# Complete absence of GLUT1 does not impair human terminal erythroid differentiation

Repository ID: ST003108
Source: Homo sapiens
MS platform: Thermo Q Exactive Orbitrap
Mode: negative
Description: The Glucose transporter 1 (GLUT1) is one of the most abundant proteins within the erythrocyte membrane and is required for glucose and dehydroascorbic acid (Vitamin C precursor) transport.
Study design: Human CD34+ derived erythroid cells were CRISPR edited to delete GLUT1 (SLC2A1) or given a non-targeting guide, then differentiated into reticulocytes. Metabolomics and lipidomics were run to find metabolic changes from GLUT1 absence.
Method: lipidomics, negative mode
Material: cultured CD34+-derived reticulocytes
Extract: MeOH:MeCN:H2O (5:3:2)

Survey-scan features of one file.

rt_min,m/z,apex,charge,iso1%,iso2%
2.72,908.5855,2.6e4,-,-,-
2.72,298.2470,2.1e4,-,-,-
2.73,495.3691,1.2e5,-,-,-
2.73,605.4062,1.1e5,1,42,-
2.73,890.5764,1.1e5,1,52,-
2.73,888.5606,7.2e4,-,-,-
2.73,435.3481,6.1e4,-,-,-
2.73,366.2262,5.5e4,-,-,-
2.73,834.5513,4.1e4,1,58,-
2.73,417.3380,3.9e4,-,-,-
2.73,255.1351,2.3e4,-,-,-
2.73,231.1347,2.2e4,-,-,-
2.73,201.8584,1.9e4,-,-,-
2.75,205.6353,9.1e4,-,-,-
2.75,932.5869,6.9e4,1,55,-
2.75,431.3163,6.3e4,-,-,-
2.75,950.5973,6.2e4,-,-,-
2.75,624.4249,4.7e4,-,-,-
2.75,917.5411,4.6e4,-,-,-
2.75,933.5368,4.0e4,-,-,-
2.75,145.0494,4.0e4,-,-,-
2.75,611.5441,3.9e4,-,-,-
2.75,744.1406,2.7e4,-,-,-
2.75,831.5593,2.6e4,-,-,-
2.75,458.2089,2.5e4,-,-,-
2.75,228.1238,2.1e4,-,-,-
2.75,599.3593,1.4e5,1,38,-
2.75,937.6220,1.2e5,1,29,-
2.75,888.5123,8.9e4,1,49,-
2.75,774.4436,8.4e4,-,-,-
2.75,825.5156,8.3e4,-,-,-
2.75,282.2454,8.0e4,-,-,-
2.75,433.3323,5.4e4,-,-,-
2.75,960.6184,3.8e4,-,-,-
2.75,168.0656,1.8e4,-,-,-
2.76,590.3828,1.4e5,-,-,-
2.76,880.5923,8.8e4,1,63,-
2.76,938.5275,8.2e4,1,61,-
2.76,893.5418,7.1e4,-,-,-
2.76,634.4089,7.0e4,1,36,-
2.76,637.4103,5.9e4,-,-,-
2.76,764.5085,4.8e4,-,-,-
2.76,353.3060,4.2e4,-,-,-
2.76,1031.6116,4.0e4,-,-,-
2.76,1035.5148,3.5e4,-,-,-
2.76,719.8890,2.6e4,-,-,-
2.76,150.0008,1.8e4,-,-,-
2.76,934.6029,1.1e5,1,59,-
2.76,849.5165,8.0e4,-,-,-
2.76,897.5801,6.2e4,-,-,-
2.76,820.5681,4.6e4,-,-,-
2.76,784.4775,4.3e4,-,-,-
2.76,976.6124,4.2e4,-,-,-
2.76,702.4718,1.9e4,-,-,-
2.76,165.1023,1.9e4,-,-,-
2.76,774.4920,1.9e4,-,-,-
2.76,958.6024,1.8e4,-,-,-
2.78,818.5554,1.0e5,1,49,-
2.78,399.0970,9.6e4,-,-,-
2.78,413.3060,4.8e4,-,-,-
2.78,912.5121,4.8e4,1,65,-
2.78,453.3948,3.2e4,-,-,-
2.78,919.5564,2.7e4,-,-,-
2.78,549.4164,2.3e4,-,-,-
2.78,231.1751,2.3e4,-,-,-
2.78,593.4019,2.2e4,-,-,-
2.78,465.3576,2.0e4,-,-,-
2.78,154.0498,1.8e4,-,-,-
2.78,169.1223,1.7e4,-,-,-
2.78,243.1236,9.4e4,-,-,-
2.78,467.2863,7.0e4,-,-,-
2.78,240.9688,2.2e4,-,-,-
2.79,558.3652,5.2e4,-,-,-
2.79,355.3219,4.9e4,-,-,-
2.79,627.4633,4.1e4,-,-,-
2.79,495.3155,3.9e4,-,-,-
2.79,174.1127,2.0e4,-,-,-
2.79,902.5773,1.9e4,-,-,-
2.79,288.1817,1.8e4,-,-,-
2.80,893.5956,1.0e5,-,-,-
2.80,423.3845,9.8e4,1,28,-
2.80,351.2517,8.7e4,-,-,-
2.80,833.5272,4.0e4,-,-,-
2.80,693.4826,4.0e4,-,-,-
2.80,861.5694,3.4e4,-,-,-
2.80,383.3532,3.0e4,-,-,-
2.80,789.5128,2.4e4,-,-,-
2.80,255.1238,2.3e4,-,-,-
2.80,141.0909,1.9e4,-,-,-
2.80,461.1162,7.9e4,1,42,-
2.80,704.4517,4.5e4,-,-,-
2.80,490.7537,3.8e4,-,-,-
2.80,962.6344,3.5e4,-,-,-
2.80,716.4874,3.0e4,-,-,-
2.80,803.4919,2.5e4,-,-,-
2.80,179.0817,2.1e4,-,-,-
2.80,728.4871,2.0e4,-,-,-
2.80,861.5202,1.9e4,-,-,-
2.80,840.5398,1.8e4,-,-,-
2.80,1159.1679,1.5e4,-,-,-
2.81,415.3218,1.6e5,1,30,-
2.81,666.4361,6.7e4,1,38,-
2.81,851.5376,5.1e4,-,-,-
2.81,341.3061,4.1e4,-,-,-
2.81,925.5210,3.8e4,-,-,-
2.81,636.4250,3.5e4,-,-,-
2.81,419.3532,3.4e4,-,-,-
2.81,386.3275,3.4e4,-,-,-
2.81,462.2574,2.7e4,-,-,-
2.81,858.5510,2.7e4,-,-,-
2.81,949.5237,2.4e4,-,-,-
2.82,842.5193,1.5e5,-,-,-
2.82,475.3429,7.2e4,1,39,-
2.82,774.5282,3.7e4,-,-,-
2.82,973.5214,2.8e4,-,-,-
2.82,768.4829,2.0e4,-,-,-
2.82,150.0549,1.9e4,-,-,-
2.83,809.5216,1.4e5,1,77,-
2.83,559.3463,1.1e5,1,38,-
2.83,490.2521,6.5e4,-,-,-
2.83,840.5034,5.4e4,1,41,-
2.83,830.5184,5.0e4,1,49,-
2.83,872.5180,4.6e4,-,-,-
2.83,672.1496,3.7e4,-,-,-
2.83,314.0780,3.7e4,-,-,-
2.83,159.0652,2.7e4,-,-,-
2.83,802.5249,2.6e4,-,-,-
2.83,298.2832,2.2e4,-,-,-
2.83,288.9954,2.0e4,-,-,-
2.83,299.0440,1.9e4,-,-,-
2.83,918.5444,1.8e4,-,-,-
2.83,873.5151,1.2e5,1,50,-
2.83,515.3741,9.3e4,1,34,-
2.83,832.5341,5.8e4,-,-,-
2.83,357.2801,5.6e4,-,-,-
2.83,509.3305,3.4e4,-,-,-
2.83,442.2530,3.1e4,-,-,-
2.83,306.0768,3.0e4,-,-,-
2.83,315.0750,2.7e4,-,-,-
2.83,542.3699,2.7e4,-,-,-
2.83,468.2888,2.4e4,-,-,-
2.83,341.2697,1.9e4,-,-,-
2.83,904.5920,1.9e4,-,-,-
2.84,507.3513,1.0e5,-,-,-
2.84,963.5849,7.7e4,1,61,-
2.84,860.5662,5.1e4,-,-,-
2.84,731.4884,2.3e4,-,-,-
2.84,165.0659,2.2e4,-,-,-
2.85,1026.5802,1.2e5,1,69,24
2.85,508.3561,1.1e5,1,38,-
2.85,445.3325,1.1e5,-,-,-
2.85,650.4407,7.2e4,1,37,-
2.85,775.5623,5.8e4,-,-,-
2.85,746.4983,4.4e4,-,-,-
2.85,627.4641,3.6e4,-,-,-
2.85,527.3951,3.1e4,-,-,-
2.85,1047.6155,2.3e4,-,-,-
2.85,145.0859,2.1e4,-,-,-
2.86,295.2642,1.6e5,1,19,-
2.86,786.4932,8.7e4,1,47,-
2.86,407.2652,7.6e4,-,-,-
2.86,1123.5668,6.3e4,1,69,-
2.86,687.4120,4.8e4,-,-,-
2.86,653.4053,2.4e4,-,-,-
2.86,803.5933,2.2e4,-,-,-
2.86,875.1458,2.1e4,-,-,-
2.86,594.1232,1.9e4,-,-,-
2.87,671.4172,9.0e4,1,41,-
2.87,1031.6220,8.4e4,1,64,-
2.87,806.4708,7.0e4,-,-,-
2.87,220.1463,5.0e4,-,-,-
2.87,534.3557,4.5e4,-,-,-
2.87,857.5220,4.4e4,-,-,-
2.87,241.1081,2.6e4,-,-,-
2.88,168.0016,3.2e4,-,-,-
2.89,190.8585,1.7e5,-,-,-
2.89,919.6111,1.4e5,1,74,-
2.89,943.5684,1.3e5,1,57,57
2.89,192.8556,1.2e5,-,-,-
2.89,163.8393,4.9e4,-,-,-
2.89,375.2938,4.3e4,-,-,-
2.89,165.8363,4.2e4,-,-,-
2.89,221.1542,3.2e4,-,-,-
2.89,225.1240,2.4e4,-,-,-
2.89,216.8799,1.6e5,-,-,-
2.89,814.5241,1.6e5,1,44,-
2.89,171.8843,1.5e5,-,-,-
2.89,144.8652,1.3e5,-,-,-
2.89,481.3319,1.3e5,-,-,-
2.89,470.2610,1.1e5,-,-,-
2.89,173.0807,9.8e4,-,-,-
2.89,461.2220,8.1e4,-,-,-
2.89,393.2777,6.9e4,-,-,-
2.89,772.5122,6.5e4,-,-,-
2.89,384.2155,5.0e4,-,-,-
2.89,229.1443,4.9e4,-,-,-
2.89,473.2825,4.8e4,-,-,-
2.89,1014.5799,4.8e4,-,-,-
2.89,453.3950,3.7e4,-,-,-
2.89,297.1528,3.7e4,-,-,-
2.89,215.1282,3.5e4,-,-,-
2.89,225.1490,3.3e4,-,-,-
2.89,126.0547,3.1e4,-,-,-
2.89,744.4805,2.8e4,-,-,-
2.89,197.1176,2.5e4,-,-,-
2.90,389.2791,1.6e5,-,-,-
2.90,341.2233,1.5e5,-,-,-
2.90,351.2512,1.5e5,-,-,-
2.90,441.2534,1.4e5,-,-,-
2.90,425.2761,1.3e5,-,-,-
2.90,463.3450,1.3e5,-,-,-
2.90,447.2705,1.2e5,-,-,-
2.90,156.9799,1.1e5,-,-,-
2.90,605.4920,1.0e5,-,-,-
2.90,671.5204,9.2e4,-,-,-
2.90,398.3269,8.7e4,-,-,-
2.90,435.3593,8.5e4,-,-,-
2.90,293.1756,8.5e4,-,-,-
2.90,465.1749,8.1e4,-,-,-
2.90,428.3381,7.9e4,-,-,-
2.90,684.4762,7.9e4,-,-,-
2.90,478.2526,7.2e4,-,-,-
2.90,493.4011,5.9e4,-,-,-
2.90,197.9058,5.5e4,-,-,-
2.90,141.0657,5.2e4,-,-,-
2.90,375.1813,5.0e4,-,-,-
2.90,170.8323,4.8e4,-,-,-
2.90,838.5230,4.6e4,-,-,-
2.90,391.3166,4.6e4,-,-,-
2.90,439.4152,4.5e4,-,-,-
2.90,1027.1623,4.5e4,-,-,-
2.90,495.3693,4.4e4,-,-,-
2.90,868.5345,4.3e4,-,-,-
2.90,387.2025,4.1e4,-,-,-
2.90,195.1384,3.6e4,-,-,-
2.90,240.0583,3.3e4,-,-,-
2.90,876.1463,3.2e4,-,-,-
2.90,391.2860,3.1e4,-,-,-
2.91,983.5658,9.9e4,-,-,-
2.91,161.9125,8.6e4,-,-,-
2.91,218.8759,8.3e4,-,-,-
2.91,951.5839,8.0e4,-,-,-
2.91,440.3747,6.1e4,-,-,-
2.91,1008.5680,5.6e4,-,-,-
2.91,870.5507,5.4e4,1,49,-
2.91,899.5297,5.2e4,-,-,-
2.91,848.5078,5.1e4,-,-,-
2.91,225.9262,4.8e4,-,-,-
2.91,453.1686,3.8e4,-,-,-
2.92,573.4164,1.5e5,-,-,-
2.92,877.5474,1.2e5,1,53,-
2.92,1100.8475,1.0e5,-,-,-
2.92,816.5395,9.9e4,1,66,-
2.92,529.3896,9.5e4,-,-,-
2.92,463.3794,8.8e4,-,-,-
2.92,812.5082,7.8e4,1,55,-
2.92,927.5363,7.3e4,-,-,-
2.92,802.5235,5.9e4,-,-,-
2.92,788.5440,5.5e4,-,-,-
2.92,771.5037,4.7e4,-,-,-
2.92,714.4722,4.7e4,-,-,-
2.92,942.6074,4.1e4,-,-,-
2.92,899.5852,3.1e4,-,-,-
2.92,810.4922,3.0e4,-,-,-
2.92,152.0706,2.7e4,-,-,-
2.92,201.0762,2.6e4,-,-,-
2.92,142.0191,2.4e4,-,-,-
2.93,863.5845,1.3e5,1,33,-
2.93,818.5550,1.1e5,1,55,-
2.93,900.5975,1.0e5,1,55,-
2.93,917.5952,9.5e4,-,-,-
2.93,850.5249,8.0e4,-,-,-
2.93,844.5309,6.3e4,-,-,-
2.93,842.5556,4.1e4,-,-,-
2.93,463.2654,3.9e4,-,-,-
2.93,946.6376,3.1e4,-,-,-
2.93,221.1290,2.9e4,-,-,-
2.94,860.5665,1.2e5,1,54,-
2.94,925.5198,7.5e4,1,51,-
2.94,786.5288,4.9e4,-,-,-
2.94,462.2569,3.3e4,-,-,-
2.94,648.4610,3.2e4,-,-,-
2.94,963.5849,2.7e4,-,-,-
2.95,383.3530,8.4e4,-,-,-
2.95,154.0862,8.1e4,-,-,-
2.95,310.2752,7.5e4,-,-,-
2.95,1033.6649,6.2e4,1,67,-
2.95,479.3737,5.8e4,-,-,-
2.95,1149.6908,5.4e4,1,63,-
2.95,944.6234,5.4e4,-,-,-
2.95,379.2446,4.0e4,-,-,-
2.96,879.5711,1.4e5,1,74,-
2.96,843.5221,8.5e4,-,-,-
2.96,958.6010,6.2e4,1,52,-
2.96,495.4420,4.7e4,-,-,-
2.96,721.5141,4.3e4,-,-,-
2.96,792.4924,3.9e4,-,-,-
2.96,845.5362,3.4e4,-,-,-
2.96,257.1505,1.8e4,-,-,-
2.96,913.5846,1.2e5,1,84,36
2.96,664.4561,1.1e5,-,-,-
2.96,749.5455,7.2e4,1,49,-
2.96,898.5822,6.8e4,-,-,-
2.96,770.5350,4.8e4,-,-,-
2.96,251.0593,4.0e4,-,-,-
2.96,255.2220,2.5e4,-,-,-
2.96,267.2331,1.9e4,-,-,-
2.96,157.0496,1.8e4,-,-,-
2.97,140.0705,8.3e4,-,-,-
2.97,166.0394,3.4e4,-,-,-
2.97,314.0783,3.1e4,-,-,-
2.97,477.2134,2.7e4,-,-,-
2.97,298.2471,2.5e4,-,-,-
2.99,465.4312,1.2e5,1,34,-
2.99,607.4217,9.6e4,-,-,-
2.99,555.4061,8.6e4,-,-,-
2.99,543.4057,4.0e4,-,-,-
2.99,906.4996,3.9e4,-,-,-
2.99,774.5285,3.9e4,-,-,-
2.99,820.5700,2.7e4,-,-,-
2.99,255.1351,2.6e4,-,-,-
2.99,298.0463,2.4e4,-,-,-
2.99,170.0813,2.3e4,-,-,-
2.99,255.2468,2.1e4,-,-,-
2.99,299.1499,2.0e4,-,-,-
3.00,800.5446,1.5e5,1,42,-
3.00,854.5548,1.4e5,1,53,-
3.00,335.2957,8.8e4,-,-,-
3.00,775.5617,7.6e4,-,-,-
3.00,812.5435,4.7e4,-,-,-
3.00,808.5219,3.3e4,-,-,-
3.00,890.6137,2.6e4,-,-,-
3.00,888.5988,2.5e4,-,-,-
3.00,829.5809,2.1e4,-,-,-
3.00,285.2071,2.0e4,-,-,-
3.01,841.5035,1.5e5,-,-,-
3.01,852.5403,1.2e5,1,50,-
3.01,835.5450,1.0e5,1,51,24
3.01,992.6811,8.4e4,1,63,-
3.01,728.4881,7.7e4,-,-,-
3.01,758.5341,7.0e4,1,50,-
3.01,935.5881,6.0e4,-,-,-
3.01,569.4225,5.7e4,-,-,-
3.01,998.5829,3.2e4,-,-,-
3.01,1141.6838,4.1e4,-,-,-
3.01,158.0812,2.1e4,-,-,-
3.01,313.1660,1.9e4,-,-,-
3.02,1089.5620,9.2e4,1,75,-
3.02,844.5705,7.8e4,-,-,-
3.02,461.3639,7.4e4,-,-,-
3.02,774.4930,5.8e4,-,-,-
3.02,833.5313,5.0e4,-,-,-
3.02,323.2954,3.6e4,-,-,-
3.02,1013.6111,3.6e4,-,-,-
3.02,326.3146,2.6e4,-,-,-
3.02,153.0658,2.3e4,-,-,-
3.02,211.1697,2.0e4,-,-,-
3.02,189.8607,1.8e4,-,-,-
3.03,854.4985,1.2e5,1,76,-
3.03,752.4877,8.0e4,1,49,-
3.03,757.9156,6.7e4,2,117,-
3.03,785.5542,2.3e4,-,-,-
3.03,222.1245,1.9e4,-,-,-
3.03,902.6133,1.6e5,1,51,-
3.03,814.5609,7.7e4,-,-,-
3.03,301.1445,3.3e4,-,-,-
3.03,221.1542,2.0e4,-,-,-
3.03,221.1291,1.9e4,-,-,-
3.04,770.5036,1.3e5,-,-,-
3.04,1151.7070,1.3e5,1,59,-
3.04,361.3115,7.6e4,-,-,-
3.04,711.4573,7.0e4,1,42,-
3.04,485.3638,6.7e4,-,-,-
3.04,375.2935,5.3e4,-,-,-
3.04,581.4218,4.9e4,-,-,-
3.04,171.1129,2.1e4,-,-,-
3.05,1050.6165,1.0e5,1,58,-
3.05,634.4458,5.9e4,-,-,-
3.05,623.3083,5.8e4,-,-,-
3.05,391.3056,4.6e4,-,-,-
3.05,443.2472,3.9e4,-,-,-
3.05,838.5616,2.3e4,-,-,-
3.06,824.5090,1.0e5,1,56,-
3.06,817.5792,9.8e4,1,65,-
3.06,756.5174,9.5e4,1,53,-
3.06,985.6051,8.4e4,1,69,-
3.06,743.4853,5.9e4,-,-,-
3.06,624.4616,5.2e4,-,-,-
3.06,780.4828,3.8e4,-,-,-
3.06,163.8393,2.2e4,-,-,-
3.06,165.8363,2.1e4,-,-,-
3.06,155.8646,1.8e4,-,-,-
3.06,257.1758,1.8e4,-,-,-
3.06,240.9689,1.7e4,-,-,-
3.07,778.5030,1.5e5,-,-,-
3.07,650.4771,1.2e5,-,-,-
3.07,557.4215,8.3e4,-,-,-
3.07,329.2881,1.6e5,1,23,-
3.07,881.5754,5.4e4,-,-,-
3.07,976.5794,5.2e4,1,72,-
